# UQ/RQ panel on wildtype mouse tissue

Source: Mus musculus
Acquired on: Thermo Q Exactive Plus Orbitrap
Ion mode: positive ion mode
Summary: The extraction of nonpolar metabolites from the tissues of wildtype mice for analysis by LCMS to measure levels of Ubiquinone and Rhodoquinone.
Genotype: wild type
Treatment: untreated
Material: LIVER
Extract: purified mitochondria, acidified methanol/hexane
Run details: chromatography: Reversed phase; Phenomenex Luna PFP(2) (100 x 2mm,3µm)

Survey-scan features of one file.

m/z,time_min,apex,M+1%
933.702,6.81,2.1e4,61
629.503,6.81,1.8e4,-
914.732,6.81,1.7e4,-
964.713,6.82,3.7e4,-
649.436,6.82,2.4e4,-
915.693,6.82,2.2e4,51
835.575,6.82,2.1e4,-
903.831,6.83,4.3e4,-
625.399,6.83,3.2e4,-
904.852,6.83,1.9e4,-
780.558,6.83,1.7e4,-
877.814,6.84,3.9e4,-
604.615,6.85,2.4e4,-
686.545,6.86,2.4e4,-
702.534,6.88,2.1e4,-
631.638,6.89,2.6e4,-
661.499,6.89,2.1e4,-
872.718,6.90,2.5e4,-
827.719,6.91,4.3e4,58
958.792,6.92,4.1e4,-
910.686,6.92,2.5e4,-
983.815,6.92,2.5e4,74
933.793,6.92,2.0e4,-
978.856,6.92,2.0e4,-
788.614,6.92,1.8e4,-
622.620,6.92,1.7e4,-
843.691,6.93,5.1e4,51
822.762,6.93,3.8e4,48
883.663,6.93,3.8e4,-
941.697,6.93,3.4e4,-
868.703,6.93,3.2e4,-
853.171,6.93,3.1e4,66
945.726,6.93,2.7e4,-
936.715,6.93,2.4e4,-
944.702,6.93,2.2e4,-
791.550,6.93,2.1e4,-
788.607,6.93,1.9e4,-
647.465,6.93,1.8e4,-
610.611,6.94,4.4e4,-
832.574,6.94,1.8e4,-
952.845,6.95,5.0e4,67
927.840,6.95,4.3e4,-
738.540,6.95,1.7e4,-
730.561,6.96,1.9e4,-
959.797,6.96,1.7e4,-
686.437,6.97,2.8e4,-
796.526,6.97,2.0e4,-
881.637,6.97,1.8e4,-
762.561,6.97,1.7e4,-
908.679,6.98,2.6e4,-
828.559,6.98,1.8e4,-
928.821,6.99,1.8e4,-
673.537,6.99,1.7e4,-
636.640,7.00,1.9e4,-
610.614,7.01,4.8e4,-
891.686,7.01,4.5e4,-
650.645,7.01,3.7e4,-
918.700,7.01,3.4e4,-
915.676,7.01,2.9e4,-
880.631,7.01,2.8e4,-
933.681,7.01,2.6e4,56
661.498,7.01,2.3e4,-
649.442,7.01,2.1e4,-
726.453,7.01,2.0e4,-
944.717,7.01,1.9e4,-
775.578,7.01,1.9e4,-
967.697,7.01,1.8e4,-
949.742,7.01,1.7e4,-
884.688,7.02,3.0e4,-
927.816,7.03,2.4e4,-
805.706,7.03,1.9e4,57
783.564,7.04,1.9e4,-
891.677,7.05,3.0e4,-
784.577,7.05,2.1e4,-
882.653,7.05,1.8e4,-
773.426,7.05,1.8e4,-
793.585,7.05,1.7e4,-
651.649,7.06,1.7e4,-
727.466,7.07,2.0e4,-
951.695,7.08,1.7e4,-
889.820,7.09,2.5e4,-
888.806,7.10,4.6e4,-
924.767,7.10,1.8e4,-
890.822,7.13,2.1e4,-
792.587,7.13,1.7e4,-
867.736,7.14,5.8e4,59
862.785,7.14,3.9e4,56
886.704,7.14,1.7e4,-
883.697,7.15,5.2e4,61
626.669,7.17,3.2e4,-
661.507,7.17,2.1e4,-
907.651,7.20,2.4e4,-
936.706,7.20,2.1e4,-
879.776,7.20,1.8e4,-
783.566,7.20,1.8e4,-
941.685,7.21,1.9e4,-
686.433,7.22,3.6e4,-
884.680,7.25,2.1e4,-
748.557,7.25,1.8e4,-
870.711,7.26,2.5e4,-
